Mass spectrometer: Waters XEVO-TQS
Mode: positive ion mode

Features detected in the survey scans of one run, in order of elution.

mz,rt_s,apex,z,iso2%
101.972,484,2.7e6,-,-
123.606,485,3.5e6,-,-
144.728,485,3.2e6,-,-
113.045,485,2.9e6,-,-
218.717,485,2.8e6,-,-
142.295,485,2.7e6,-,-
129.814,486,3.6e6,-,-
133.015,486,3.6e6,-,-
101.780,487,3.8e6,-,-
227.166,488,3.6e6,-,-
141.015,488,3.0e6,-,-
282.851,489,3.9e6,-,-
129.942,489,3.8e6,-,-
118.229,489,3.3e6,-,-
98.196,489,3.3e6,-,-
104.084,489,3.1e6,-,-
127.766,489,3.1e6,-,-
118.742,490,3.6e6,-,-
140.375,490,3.3e6,-,-
193.884,490,3.2e6,-,-
226.654,490,3.0e6,-,-
103.828,490,2.8e6,-,-
143.768,491,3.0e6,-,-
283.107,492,3.5e6,-,-
140.759,492,3.2e6,-,-
180.378,493,3.9e6,-,-
117.589,493,3.3e6,-,-
98.260,494,3.5e6,-,-
127.702,494,3.3e6,-,-
101.716,494,3.0e6,-,-
56.144,494,3.0e6,-,-
218.782,495,3.8e6,-,-
58.449,495,3.2e6,-,-
141.079,495,3.1e6,-,-
133.591,495,2.8e6,-,-
119.062,495,2.8e6,-,-
198.684,495,2.7e6,-,-
177.690,495,2.6e6,-,-
112.917,496,3.6e6,-,-
144.728,496,3.5e6,-,-
128.918,496,3.4e6,-,-
191.003,496,3.2e6,-,-
150.168,496,3.0e6,-,-
101.844,496,3.0e6,-,-
60.497,496,2.8e6,-,-
101.780,497,3.4e6,-,-
129.750,497,3.1e6,-,-
178.906,497,3.0e6,-,-
100.116,497,2.7e6,-,-
102.164,498,3.6e6,-,-
117.461,498,3.3e6,-,-
142.487,499,3.8e6,-,-
133.847,499,3.5e6,-,-
300.580,499,3.2e6,-,-
124.246,499,3.0e6,-,-
199.068,499,2.9e6,-,-
198.940,500,3.6e6,-,-
101.908,500,3.4e6,-,-
74.322,500,3.4e6,-,-
118.998,500,3.1e6,-,-
194.076,500,2.8e6,-,-
149.272,501,3.8e6,-,-
121.302,501,3.6e6,-,-
178.778,501,3.0e6,-,-
144.536,502,3.0e6,-,-
219.166,502,3.0e6,-,-
194.012,503,3.1e6,-,-
143.832,504,3.8e6,-,-
127.766,504,3.8e6,-,-
193.884,504,3.1e6,-,-
165.273,505,3.3e6,-,-
149.784,505,3.2e6,-,-
140.823,506,3.4e6,-,-
141.015,506,3.2e6,-,-
129.942,506,3.0e6,-,-
134.871,506,2.7e6,-,-
198.620,507,3.8e6,-,-
162.265,507,3.5e6,-,-
128.022,507,3.0e6,-,-
179.162,507,2.7e6,-,-
87.379,508,3.8e6,-,-
144.856,508,3.6e6,-,-
143.896,508,3.3e6,-,-
144.472,508,2.7e6,-,-
117.717,509,3.6e6,-,-
95.380,509,2.6e6,-,-
145.240,510,3.9e6,-,-
102.164,510,3.8e6,-,-
130.070,510,3.4e6,-,-
132.695,510,3.0e6,-,-
140.375,510,2.9e6,-,-
101.972,510,2.9e6,-,-
282.595,510,2.8e6,-,-
131.863,510,2.7e6,-,-
99.924,511,3.1e6,-,-
171.034,511,2.9e6,-,-
190.619,511,2.7e6,-,-
115.797,512,3.9e6,-,-
127.830,512,3.7e6,-,-
128.214,512,3.6e6,-,-
144.600,512,3.5e6,-,-
60.881,513,3.6e6,-,-
198.812,513,3.2e6,-,-
144.664,513,3.2e6,-,-
227.102,514,3.6e6,-,-
199.068,514,3.2e6,-,-
87.699,514,3.0e6,-,-
99.796,514,2.8e6,-,-
150.104,515,3.6e6,-,-
194.076,515,3.5e6,-,-
178.650,515,3.4e6,-,-
98.196,516,3.4e6,-,-
84.947,516,3.1e6,-,-
219.038,517,2.9e6,-,-
117.461,518,3.8e6,-,-
282.851,518,3.6e6,-,-
144.024,518,3.0e6,-,-
145.048,519,3.6e6,-,-
61.201,519,3.4e6,-,-
85.139,520,3.6e6,-,-
191.003,520,3.6e6,-,-
84.883,521,3.8e6,-,-
87.955,521,3.5e6,-,-
193.307,521,3.0e6,-,-
127.702,522,3.8e6,-,-
118.613,522,3.2e6,-,-
193.820,522,3.1e6,-,-
129.878,523,3.8e6,-,-
300.580,523,3.6e6,-,-
149.848,523,3.5e6,-,-
121.302,523,2.7e6,-,-
84.755,524,3.9e6,-,-
149.784,524,3.8e6,-,-
193.884,524,3.5e6,-,-
104.212,524,3.3e6,-,-
100.052,524,3.1e6,-,-
198.812,524,3.0e6,-,-
116.053,525,3.4e6,-,-
300.516,526,3.9e6,-,-
301.156,526,3.5e6,-,-
99.988,526,3.2e6,-,-
140.759,526,3.2e6,-,-
123.734,526,3.1e6,-,-
130.006,526,3.0e6,-,-
112.789,526,2.9e6,-,-
184.283,528,3.7e6,-,-
178.970,528,3.6e6,-,-
218.910,528,2.9e6,-,-
140.887,529,3.5e6,-,-
143.768,529,3.5e6,-,-
115.925,529,3.5e6,-,-
144.664,529,3.2e6,-,-
193.948,529,3.0e6,-,-
142.551,530,3.6e6,-,-
133.911,530,3.6e6,-,-
118.742,530,3.6e6,-,-
178.842,530,3.6e6,-,-
191.323,530,3.3e6,-,-
97.620,531,3.5e6,-,-
218.846,531,3.3e6,-,-
84.947,532,3.2e6,-,-
88.147,533,3.7e6,-,-
190.875,533,3.4e6,-,-
191.003,533,3.3e6,-,-
144.088,533,3.3e6,-,-
199.068,534,3.7e6,-,-
123.542,534,3.5e6,-,-
118.998,534,3.4e6,-,-
199.004,534,3.1e6,-,-
103.828,535,2.9e6,-,-
124.182,536,3.3e6,-,-
226.910,536,3.0e6,-,-
101.012,536,2.4e6,-,-
102.100,537,3.1e6,-,-
118.293,537,3.0e6,-,-
99.796,537,2.9e6,-,-
143.960,537,2.9e6,-,-
124.118,538,3.7e6,-,-
165.273,538,3.5e6,-,-
149.720,538,3.2e6,-,-
282.851,538,2.9e6,-,-
118.870,539,3.8e6,-,-
184.283,539,3.4e6,-,-
145.240,539,3.3e6,-,-
60.497,539,2.9e6,-,-
142.551,541,3.8e6,-,-
116.309,541,3.3e6,-,-
88.019,541,3.3e6,-,-
101.716,541,3.1e6,-,-
149.272,541,3.1e6,-,-
179.034,541,3.0e6,-,-
97.556,542,3.8e6,-,-
128.022,542,3.6e6,-,-
144.536,542,2.7e6,-,-
143.703,543,3.3e6,-,-
104.020,543,2.8e6,-,-
141.015,543,2.8e6,-,-
132.055,543,2.7e6,-,-
179.098,544,3.7e6,-,-
112.789,544,3.6e6,-,-
